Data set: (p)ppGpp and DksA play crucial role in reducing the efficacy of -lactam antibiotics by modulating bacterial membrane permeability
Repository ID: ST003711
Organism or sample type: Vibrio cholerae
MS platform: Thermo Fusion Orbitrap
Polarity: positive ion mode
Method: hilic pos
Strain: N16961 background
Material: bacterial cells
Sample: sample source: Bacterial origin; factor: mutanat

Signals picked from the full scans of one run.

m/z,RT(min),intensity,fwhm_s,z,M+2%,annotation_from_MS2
158.1541,5.32,9.4e5,9,1,-,
137.0459,5.32,1.1e5,14,-,-,
307.0440,5.32,9.2e4,16,-,-,
74.0966,5.40,8.4e4,138,-,-,
247.0578,5.43,4.3e5,9,1,2,
285.0137,5.43,1.2e5,9,1,8,
322.9696,5.43,1.1e5,9,-,-,
473.2647,5.49,5.1e5,7,1,-,
393.2861,5.49,4.4e5,7,1,-,
453.1674,5.49,2.4e5,7,1,-,
432.2381,5.49,2.3e5,7,1,-,
415.2117,5.49,1.5e5,7,1,-,
346.1973,5.49,1.2e5,16,1,-,
434.3127,5.49,1.0e5,7,-,-,
414.2154,5.49,8.6e4,7,-,-,
376.2595,5.49,7.5e4,7,1,-,
118.0864,5.52,6.0e5,11,1,-,
72.0809,5.52,1.6e5,11,-,-,
182.0813,5.58,4.9e5,9,1,-,Tyrosine; C9H11NO3 [M+H]+
116.0708,5.64,6.3e5,11,1,-,
258.1700,5.64,2.3e5,9,1,-,C13H24NO4+
159.1128,5.67,1.1e5,9,-,-,C7H15N2O2+
140.0020,5.70,2.1e5,50,-,-,
203.2230,5.73,1.1e5,30,1,-,Spermine; C10H26N4 [M+H]+
136.9403,5.76,2.3e5,39,-,-,
181.0285,5.76,1.9e5,50,-,-,
473.2648,5.82,1.5e5,9,1,-,
534.2771,5.82,7.6e4,9,-,-,C22H40N5O10+
161.0921,5.94,9.7e4,7,-,-,
786.1645,5.94,7.9e4,7,-,-,
210.9406,5.97,1.3e5,9,-,-,
143.0816,5.97,7.6e4,7,-,-,
768.1225,6.00,1.8e5,7,1,-,Coenzyme a; C21H36N7O16P3S [M+H]+
575.4330,6.03,7.1e4,9,2,-,
560.0791,6.06,7.8e5,7,1,3,C15H24N5O14P2+
608.0889,6.06,4.2e5,7,1,-,
90.0551,6.06,3.9e5,7,1,-,
719.3093,6.06,3.3e5,7,1,8,
646.0448,6.06,2.0e5,7,1,-,
598.0349,6.06,2.0e5,7,1,-,
757.2653,6.06,1.6e5,9,1,-,
684.0007,6.06,9.8e4,5,-,-,
635.9909,6.06,7.9e4,7,-,-,
359.2653,6.06,6.7e4,11,1,-,
148.0605,6.09,2.2e7,9,1,1,C5H9NO4 [M+H]+
130.0500,6.09,3.4e6,9,1,-,
84.0446,6.09,5.6e5,9,1,-,C4H6NO+
102.0551,6.09,5.5e5,9,1,-,C4H8NO2+
308.0911,6.09,2.6e5,7,1,-,
662.9135,6.09,2.5e5,9,2,-,
755.1419,6.09,2.5e5,7,1,-,
223.9722,6.09,2.3e5,7,-,-,
648.2722,6.09,2.1e5,7,1,-,
186.0163,6.09,1.6e5,5,-,-,
686.2282,6.09,1.4e5,7,1,-,
346.0470,6.09,1.3e5,7,-,-,
207.9983,6.09,1.1e5,7,-,-,
408.9813,6.09,9.7e4,7,-,-,
257.1244,6.09,8.8e4,11,-,-,C10H17N4O4+
149.0575,6.09,8.4e4,7,-,-,
104.1071,6.09,8.1e4,9,-,-,
393.0073,6.09,8.0e4,7,-,-,
371.0254,6.09,7.3e4,7,-,-,
457.1120,6.09,7.2e4,9,1,-,
175.0715,6.12,2.0e6,9,1,-,
217.1183,6.12,2.1e5,7,-,-,C9H17N2O4+
243.1088,6.12,1.1e5,9,-,-,C9H15N4O4+
213.0272,6.12,8.7e4,5,-,-,
381.0796,6.15,1.7e6,7,1,7,
120.0656,6.15,1.7e5,11,-,-,C4H10NO3+
332.0755,6.15,1.4e5,11,1,-,
365.1055,6.15,1.2e5,7,-,-,
360.1501,6.17,1.4e5,7,1,-,
386.0263,6.17,1.0e5,11,1,-,
194.1176,6.17,9.6e4,60,1,-,C11H16NO2+
348.0706,6.20,1.2e6,11,1,1,
325.0432,6.20,3.0e5,9,1,-,
136.0619,6.20,2.3e5,12,1,-,C5H6N5+
247.0938,6.20,2.0e5,21,1,-,C10H11N6O2+
173.0210,6.20,1.9e5,11,-,-,
146.0925,6.20,9.5e4,9,-,-,C5H12N3O2+
173.0921,6.20,7.5e4,7,-,-,
518.3990,6.20,6.7e4,9,2,-,
217.1295,6.23,2.6e5,7,-,-,
245.1132,6.23,2.4e5,7,-,-,
275.1350,6.23,1.1e5,9,-,-,
288.2030,6.23,7.8e4,7,-,-,C12H26N5O3+
268.9823,6.23,7.0e4,11,-,-,
203.1026,6.26,2.4e5,7,-,-,
349.0544,6.26,2.2e5,11,1,-,
284.0530,6.26,1.4e5,9,-,-,
302.0636,6.26,1.3e5,9,1,-,
247.1288,6.26,1.1e5,7,-,-,
340.0195,6.26,8.2e4,9,-,-,
166.0533,6.26,6.9e4,9,-,-,
104.0707,6.29,1.6e5,9,-,-,C4H10NO2+
147.0765,6.32,1.3e6,9,1,-,Glutamine; C5H10N2O3 [M+H]+
324.0592,6.32,5.3e5,11,1,-,
362.0150,6.32,1.3e5,9,-,-,
112.0506,6.32,8.6e4,9,-,-,
122.0813,6.35,5.2e5,7,1,-,
364.0653,6.35,4.1e5,11,1,-,
298.9929,6.35,3.0e5,12,1,8,
133.0609,6.35,2.2e5,7,-,-,
258.1101,6.35,1.3e5,7,-,-,
556.3216,6.35,1.3e5,9,2,-,
336.9488,6.35,8.0e4,16,1,14,
283.0190,6.35,7.7e4,12,1,-,
216.0633,6.38,1.8e6,9,1,-,
261.0371,6.38,4.5e5,11,1,2,
243.0265,6.38,3.6e5,11,1,-,
278.0636,6.38,3.0e5,11,1,-,C6H17NO9P+
198.0526,6.38,2.5e5,9,-,-,
225.0159,6.38,2.3e5,9,1,-,C6H10O7P+
613.1594,6.38,1.7e5,9,1,8,
476.0930,6.38,1.7e5,5,-,-,
145.1336,6.38,1.5e5,7,-,-,
514.0489,6.38,1.2e5,7,-,-,
127.0391,6.38,1.1e5,9,1,-,
521.0669,6.38,1.0e5,7,1,-,C12H27O18P2+
98.9843,6.38,9.1e4,20,-,-,
274.1762,6.38,7.7e4,7,-,-,
207.0053,6.38,7.0e4,11,-,-,
156.0769,6.41,4.5e5,9,1,-,histidine; C6H9N3O2 [M+H]+
189.1234,6.41,4.2e5,11,1,-,C8H16N2O3 [M+H]+
254.0191,6.41,3.1e5,9,1,7,
176.1030,6.41,2.4e5,9,1,-,Citrulline; C6H13N3O3 [M+H]+
159.0765,6.41,9.3e4,7,-,-,C6H11N2O3+
462.2195,6.44,4.0e5,7,1,-,
500.1754,6.44,8.6e4,9,1,-,
434.9257,6.44,6.9e4,14,-,-,
391.1824,6.47,3.2e5,7,1,-,
174.8960,6.53,1.9e5,34,-,-,
216.1708,6.56,3.1e6,9,1,1,C10H22N3O2+
310.8288,6.56,1.0e5,20,-,-,
294.8548,6.56,7.9e4,20,-,-,
186.1601,6.65,1.7e5,11,1,-,C9H20N3O+
212.8518,6.65,1.0e5,43,-,-,
106.0864,6.71,9.4e4,7,-,-,C4H12NO2+
522.2030,6.71,8.7e4,7,1,-,
131.1180,6.74,7.7e6,9,1,-,N-acetylputrescine; C6H14N2O [M+H]+
114.0915,6.74,1.5e6,11,1,-,C6H12NO+
132.1214,6.74,4.3e5,9,1,-,
630.1685,6.74,7.0e4,9,-,-,C19H34N7O13P2+
117.1024,6.80,5.0e5,9,1,-,C5H13N2O+
100.0759,6.80,3.6e5,9,1,-,C5H10NO+
193.1434,6.85,8.6e4,215,-,-,C9H21O4+
237.0904,6.85,7.4e4,9,-,-,C8H17N2O4S+
261.2425,6.91,4.8e5,138,1,1,C15H33O3+
278.2690,6.91,1.9e5,140,1,-,
292.2846,6.91,1.7e5,137,1,-,C16H38NO3+
462.1467,6.91,1.0e5,69,1,-,
684.2558,6.91,8.1e4,7,1,-,
275.2583,6.94,1.1e6,211,1,1,C16H35O3+
135.1016,6.94,9.1e4,144,-,-,
313.2139,7.09,2.0e5,12,1,8,
314.7875,7.09,1.6e5,9,-,-,
299.1983,7.09,1.2e5,12,1,7,
232.8418,7.09,1.2e5,11,-,-,
376.7879,7.09,7.1e4,11,-,-,
276.8316,7.09,7.0e4,11,-,-,
136.9403,7.12,7.6e6,7,1,14,
234.9173,7.12,7.1e6,7,1,22,
332.8944,7.12,4.9e6,7,1,29,
176.8754,7.12,3.0e6,9,1,22,
430.8713,7.12,1.0e6,7,-,-,
290.8837,7.12,9.6e5,7,-,-,
318.8786,7.12,6.9e5,7,-,-,
94.9298,7.12,6.9e5,11,-,-,
372.8294,7.12,6.1e5,7,-,-,
528.8481,7.12,4.4e5,7,-,-,
432.8692,7.12,3.5e5,7,-,-,
220.9015,7.12,3.5e5,7,-,-,
470.8063,7.12,3.0e5,7,-,-,
292.8817,7.12,2.8e5,7,-,-,
122.9246,7.12,2.6e5,9,-,-,
330.8188,7.12,2.4e5,7,-,-,
374.8275,7.12,2.2e5,7,-,-,
112.8958,7.12,2.0e5,12,-,-,
320.8767,7.12,1.8e5,7,-,-,
530.8460,7.12,1.7e5,7,-,-,
628.8045,7.12,1.7e5,7,-,-,
336.8905,7.12,1.6e5,7,-,-,
626.8252,7.12,1.6e5,7,-,-,
274.8523,7.12,1.4e5,9,-,-,
416.8556,7.12,1.4e5,7,-,-,
472.7856,7.12,1.3e5,7,-,-,
192.9066,7.12,1.3e5,7,-,-,
472.8043,7.12,1.2e5,7,-,-,
238.9134,7.12,1.2e5,7,-,-,
568.7833,7.12,1.2e5,7,-,-,
630.7838,7.12,1.2e5,7,-,-,
374.8087,7.12,1.1e5,7,-,-,
96.9279,7.12,1.1e5,9,-,-,
308.8498,7.12,9.8e4,7,-,-,
334.8735,7.12,9.2e4,7,-,-,
222.8996,7.12,8.5e4,7,-,-,
276.8680,7.12,7.6e4,7,-,-,
412.7646,7.12,7.3e4,9,-,-,
632.7631,7.12,7.0e4,7,-,-,
218.9433,7.18,1.8e6,7,1,-,
160.9015,7.18,9.6e5,7,-,-,
316.9205,7.18,9.1e5,7,1,22,
274.9098,7.18,2.9e5,7,-,-,
414.8974,7.18,1.6e5,9,-,-,
356.8555,7.18,1.1e5,5,-,-,
302.9046,7.18,1.1e5,5,-,-,
284.9725,7.21,2.8e6,7,1,8,
202.9694,7.21,1.4e6,5,-,-,
144.9275,7.21,9.1e5,5,-,-,
300.9464,7.21,6.8e5,5,-,-,
242.9619,7.21,5.6e5,5,-,-,
308.9336,7.21,5.3e5,5,-,-,
120.9663,7.21,3.0e5,7,-,-,
270.9567,7.21,2.7e5,7,-,-,
78.9558,7.21,1.2e5,5,-,-,
204.9674,7.21,1.1e5,5,-,-,
164.9301,7.24,7.0e4,12,-,-,
128.9536,7.27,2.9e6,23,1,-,
250.9491,7.27,6.2e5,11,-,-,
332.9522,7.27,4.1e5,12,-,-,
562.9300,7.27,3.8e5,19,1,-,
480.9270,7.27,3.4e5,12,1,-,
398.9239,7.27,3.2e5,14,1,-,
540.9481,7.27,2.0e5,19,-,-,
414.9554,7.27,1.9e5,19,-,-,
603.9316,7.27,1.7e5,7,-,-,
376.9421,7.27,1.6e5,12,-,-,
458.9450,7.27,1.5e5,19,-,-,
786.9574,7.27,1.3e5,17,1,-,
212.9723,7.27,1.1e5,19,-,-,
518.9661,7.27,1.1e5,19,-,-,
656.9137,7.27,9.0e4,5,-,-,
615.9122,7.27,8.6e4,5,-,-,
779.9183,7.27,8.4e4,7,-,-,
810.9186,7.27,8.3e4,7,-,-,
268.9155,7.27,8.3e4,11,-,-,
350.9186,7.27,8.3e4,19,-,-,
750.8974,7.27,8.1e4,9,-,-,
832.9005,7.27,7.9e4,11,-,-,
697.9153,7.27,7.7e4,9,-,-,
596.9272,7.27,7.6e4,17,-,-,
533.9091,7.27,7.5e4,7,-,-,
728.9155,7.27,7.2e4,11,-,-,
668.8942,7.27,6.9e4,7,-,-,
514.9247,7.27,6.9e4,17,-,-,
644.9330,7.30,4.4e5,19,1,-,
726.9361,7.30,4.1e5,19,1,-,
808.9392,7.30,3.9e5,19,1,-,
550.9495,7.30,3.4e5,16,1,-,
509.9480,7.30,3.2e5,16,-,-,
496.9583,7.30,3.1e5,19,-,-,
673.9539,7.30,2.9e5,16,-,-,
632.9524,7.30,2.9e5,16,-,-,
591.9510,7.30,2.8e5,16,-,-,
244.9540,7.30,2.5e5,19,-,-,
578.9615,7.30,2.2e5,19,-,-,
622.9512,7.30,2.1e5,19,1,-,
890.9423,7.30,1.8e5,16,-,-,
704.9543,7.30,1.6e5,19,1,-,
685.9346,7.30,1.5e5,12,2,-,
468.9463,7.30,1.5e5,16,-,-,
767.9376,7.30,1.4e5,16,-,-,
144.9849,7.30,1.2e5,19,-,-,
521.9287,7.30,1.1e5,9,-,-,
660.9647,7.30,1.1e5,19,-,-,
551.4511,7.30,9.2e4,16,2,-,
678.9299,7.30,8.5e4,16,-,-,
738.9169,7.30,8.1e4,9,-,-,
633.4543,7.30,7.8e4,16,-,-,
760.9329,7.30,7.6e4,11,-,-,
707.9486,7.30,7.4e4,7,-,-,
666.9461,7.30,7.4e4,14,-,-,
592.4526,7.30,7.4e4,16,-,-,
820.9203,7.30,7.2e4,11,-,-,
510.4497,7.30,7.1e4,16,-,-,
292.9597,7.33,3.5e6,19,1,-,
226.9880,7.33,2.9e6,19,1,1,
172.9798,7.33,4.1e5,19,-,-,
714.9556,7.33,2.6e5,16,1,-,
90.9768,7.33,1.7e5,19,-,-,
442.9502,7.33,1.6e5,17,-,-,
278.9441,7.33,1.4e5,19,-,-,
360.9471,7.33,1.4e5,19,-,-,
498.4691,7.33,1.4e5,16,2,-,
531.9611,7.33,1.3e5,16,-,-,
674.4560,7.33,9.3e4,16,-,-,
849.9408,7.33,9.3e4,16,-,-,
613.9640,7.33,9.2e4,14,-,-,
715.4574,7.33,8.8e4,16,2,-,
246.9511,7.33,8.4e4,19,-,-,
756.4589,7.33,8.2e4,16,-,-,
755.9572,7.35,2.6e5,16,-,-,
283.2244,7.35,1.5e5,23,1,-,
390.9940,7.35,1.4e5,19,-,-,
818.9730,7.35,1.2e5,14,-,-,
326.9571,7.35,1.1e5,17,-,-,
695.9672,7.35,1.1e5,14,-,-,
960.9648,7.35,8.4e4,12,-,-,
972.9461,7.35,7.6e4,16,-,-,
797.4606,7.35,7.2e4,12,2,-,
186.9955,7.38,1.9e7,19,1,1,
538.9689,7.38,3.6e6,16,1,2,
620.9718,7.38,3.0e6,16,1,3,
254.9829,7.38,2.7e6,17,1,1,
374.9628,7.38,2.7e6,19,1,-,
702.9747,7.38,2.3e6,14,1,3,
456.9658,7.38,2.2e6,17,1,2,
579.9704,7.38,7.7e5,14,1,-,
497.9675,7.38,6.6e5,16,1,-,
948.9845,7.38,6.0e5,12,1,-,
661.9734,7.38,5.8e5,14,1,-,
516.9870,7.38,4.9e5,17,1,-,
743.9764,7.38,4.6e5,14,1,-,
825.9794,7.38,3.2e5,11,1,-,
519.9804,7.38,2.9e5,12,-,-,
560.9820,7.38,2.8e5,14,1,-,
732.4976,7.38,2.4e5,11,-,-,
796.9587,7.38,2.4e5,14,1,-,
472.9972,7.38,2.3e5,17,1,-,
580.4721,7.38,2.2e5,14,-,-,
601.9834,7.38,2.2e5,14,2,-,
539.4706,7.38,2.1e5,16,-,-,
688.9594,7.38,2.1e5,16,1,14,
703.4766,7.38,2.1e5,12,-,-,
837.9602,7.38,2.0e5,14,-,-,
621.4737,7.38,1.7e5,12,-,-,
572.9643,7.38,1.6e5,16,-,-,
744.4784,7.38,1.6e5,12,-,-,
654.9671,7.38,1.5e5,16,-,-,
736.9698,7.38,1.5e5,14,1,-,
826.4814,7.38,1.5e5,11,-,-,
806.9912,7.38,1.4e5,9,-,-,
852.9654,7.38,1.3e5,16,-,-,
408.9602,7.38,1.3e5,17,-,-,
993.0109,7.38,1.2e5,11,-,-,
878.9620,7.38,1.2e5,14,2,-,
777.9703,7.38,1.1e5,12,-,-,
919.9635,7.38,9.7e4,12,-,-,
896.5042,7.38,9.6e4,9,-,-,
888.9943,7.38,9.5e4,9,-,-,
269.0522,7.38,8.5e4,17,-,-,
934.9692,7.38,7.9e4,12,-,-,
838.4618,7.38,7.9e4,12,-,-,
950.9638,7.38,7.2e4,16,-,-,
643.4863,7.38,7.1e4,12,-,-,
268.9433,7.38,6.9e4,17,-,-,
268.9986,7.41,3.8e7,16,1,1,
351.0017,7.41,2.0e7,16,1,1,
433.0048,7.41,1.7e7,14,1,2,
515.0079,7.41,1.3e7,14,1,3,
104.9924,7.41,1.3e7,19,1,1,
597.0109,7.41,9.0e6,12,1,3,
679.0137,7.41,6.2e6,12,1,4,
761.0166,7.41,4.1e6,11,1,5,
843.0197,7.41,2.5e6,9,1,6,
526.9882,7.41,2.4e6,12,1,-,
567.9897,7.41,2.3e6,11,1,-,
784.9778,7.41,1.7e6,14,1,4,
608.9912,7.41,1.5e6,11,1,-,
418.9890,7.41,1.3e6,16,1,2,
925.0230,7.41,1.3e6,9,1,6,
866.9810,7.41,1.1e6,14,1,5,
649.9927,7.41,1.1e6,11,1,-,
336.9859,7.41,1.1e6,16,1,-,
500.9920,7.41,1.0e6,14,1,3,
582.9951,7.41,8.8e5,14,1,-,
690.9942,7.41,8.6e5,11,1,-,
664.9981,7.41,7.1e5,14,1,-,
731.9958,7.41,6.7e5,9,1,-,
568.4915,7.41,6.6e5,9,1,-,
772.9974,7.41,5.5e5,9,1,-,
527.4899,7.41,5.4e5,12,1,-,
747.0012,7.41,5.1e5,12,1,-,
485.9868,7.41,4.8e5,12,1,-,
638.0121,7.41,4.8e5,9,1,-,
609.4930,7.41,4.6e5,11,-,-,
720.0152,7.41,4.5e5,9,-,-,
813.9989,7.41,4.1e5,9,-,-,
829.0044,7.41,3.7e5,11,1,-,
650.4945,7.41,3.5e5,9,1,-,
691.4960,7.41,3.1e5,9,-,-,
855.0003,7.41,2.8e5,9,2,-,
802.0184,7.41,2.7e5,9,2,-,
606.9563,7.41,2.3e5,16,1,17,
773.4992,7.41,2.3e5,9,-,-,
524.9533,7.41,2.2e5,17,1,-,
911.0076,7.41,2.2e5,12,1,-,
770.9624,7.41,2.1e5,16,1,-,
642.9849,7.41,2.0e5,12,-,-,
896.0021,7.41,2.0e5,9,-,-,
907.9827,7.41,1.9e5,11,1,-,
724.9880,7.41,1.9e5,11,-,-,
683.9866,7.41,1.9e5,11,2,-,
814.5005,7.41,1.9e5,9,-,-,
662.4750,7.41,1.9e5,14,-,-,
785.4798,7.41,1.8e5,11,-,-,
884.0215,7.41,1.8e5,7,-,-,
765.9898,7.41,1.7e5,11,-,-,
761.5187,7.41,1.6e5,9,-,-,
